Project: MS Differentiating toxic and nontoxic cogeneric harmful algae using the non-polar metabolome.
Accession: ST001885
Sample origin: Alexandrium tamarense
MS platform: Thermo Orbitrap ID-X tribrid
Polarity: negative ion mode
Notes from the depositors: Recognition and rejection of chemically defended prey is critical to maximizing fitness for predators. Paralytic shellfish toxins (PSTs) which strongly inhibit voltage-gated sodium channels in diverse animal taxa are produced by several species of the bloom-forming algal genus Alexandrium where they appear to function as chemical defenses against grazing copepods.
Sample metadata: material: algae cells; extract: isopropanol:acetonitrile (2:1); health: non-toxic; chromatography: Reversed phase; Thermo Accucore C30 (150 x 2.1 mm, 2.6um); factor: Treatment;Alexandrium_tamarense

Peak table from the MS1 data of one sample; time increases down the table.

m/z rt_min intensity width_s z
984.679 3.69 1.3e5 6 1
345.104 3.69 1.3e5 9 -
862.567 3.69 1.3e5 3 1
1262.913 3.69 9.7e4 11 -
847.569 3.70 6.0e5 6 1
628.461 3.70 5.9e5 7 1
983.595 3.70 3.9e5 4 1
786.530 3.70 3.3e5 5 1
823.569 3.70 3.1e5 7 -
1093.302 3.70 2.6e5 3 1
913.498 3.70 1.9e5 4 1
897.589 3.70 1.2e5 4 -
864.546 3.71 6.1e5 6 1
746.469 3.71 3.0e5 4 -
664.516 3.71 1.9e5 3 1
693.429 3.71 1.7e5 4 1
845.543 3.71 1.6e5 4 1
1361.919 3.71 1.5e5 3 1
323.013 3.71 9.7e4 15 -
817.436 3.72 5.7e5 5 1
863.601 3.72 4.7e5 5 1
686.477 3.72 3.8e5 5 1
910.536 3.72 2.7e5 6 1
695.526 3.72 2.5e5 3 1
1032.564 3.72 1.9e5 5 1
986.577 3.72 1.9e5 5 1
293.176 3.72 1.6e5 9 -
993.596 3.72 1.2e5 8 1
355.019 3.72 1.2e5 15 -
949.534 3.72 1.2e5 11 -
867.530 3.73 4.0e5 6 1
969.512 3.73 3.4e5 4 -
746.506 3.73 1.9e5 4 1
824.572 3.73 1.9e5 6 -
1031.561 3.73 1.7e5 6 -
815.453 3.73 1.3e5 5 1
608.246 3.73 1.2e5 4 -
487.020 3.73 1.1e5 19 -
979.544 3.73 9.9e4 6 1
842.579 3.74 3.8e5 6 1
1081.501 3.74 2.0e5 3 1
1161.636 3.74 1.4e5 4 1
1027.566 3.74 1.2e5 4 -
1125.656 3.74 1.1e5 6 1
1239.652 3.74 4.7e5 4 1
1035.496 3.74 2.8e5 3 1
902.637 3.74 2.2e5 7 1
968.684 3.74 1.6e5 6 1
923.554 3.74 1.3e5 3 1
688.516 3.74 1.2e5 4 1
977.601 3.74 1.1e5 5 -
887.514 3.75 5.6e5 3 1
933.539 3.75 4.1e5 5 1
861.498 3.75 3.5e5 3 1
963.549 3.75 3.0e5 6 1
933.505 3.75 1.4e5 3 1
837.585 3.75 1.3e5 4 1
649.422 3.75 1.1e5 4 -
907.489 3.75 1.0e5 3 -
1071.633 3.76 4.8e5 4 1
748.498 3.76 3.8e5 3 1
635.453 3.76 3.5e5 3 1
882.610 3.76 2.8e5 4 1
906.632 3.76 2.1e5 3 1
809.498 3.76 1.7e5 3 -
1043.560 3.76 1.7e5 5 1
794.488 3.76 1.7e5 3 -
715.500 3.76 9.8e4 5 -
699.465 3.77 6.6e5 2 1
817.514 3.77 3.3e5 7 1
970.509 3.77 1.8e5 4 -
655.458 3.77 1.6e5 2 -
789.516 3.77 1.6e5 4 -
911.482 3.77 1.5e5 2 1
698.468 3.77 1.4e5 2 -
606.474 3.77 1.4e5 3 -
767.452 3.77 1.2e5 2 -
259.002 3.77 1.2e5 12 -
806.498 3.77 1.2e5 7 -
727.500 3.77 1.1e5 3 -
830.496 3.77 9.7e4 4 -
642.477 3.78 5.8e5 7 1
905.544 3.78 3.8e5 4 1
916.534 3.78 2.5e5 4 -
816.519 3.78 2.4e5 4 -
1971.259 3.78 1.1e5 3 1
765.516 3.78 9.6e4 7 -
832.595 3.79 1.5e5 3 -
1456.059 3.79 1.0e5 2 -
878.556 3.79 9.8e4 3 -
912.582 3.80 6.4e5 9 1
667.469 3.81 1.3e5 3 -
1712.180 3.81 9.8e4 7 1
173.435 3.83 1.5e5 7 -
719.495 3.85 6.5e5 7 1
785.564 3.85 2.1e5 4 1
784.574 3.86 3.3e5 7 1
173.436 3.86 1.8e5 6 -
1897.246 3.86 1.4e5 6 1
851.624 3.86 1.3e5 7 -
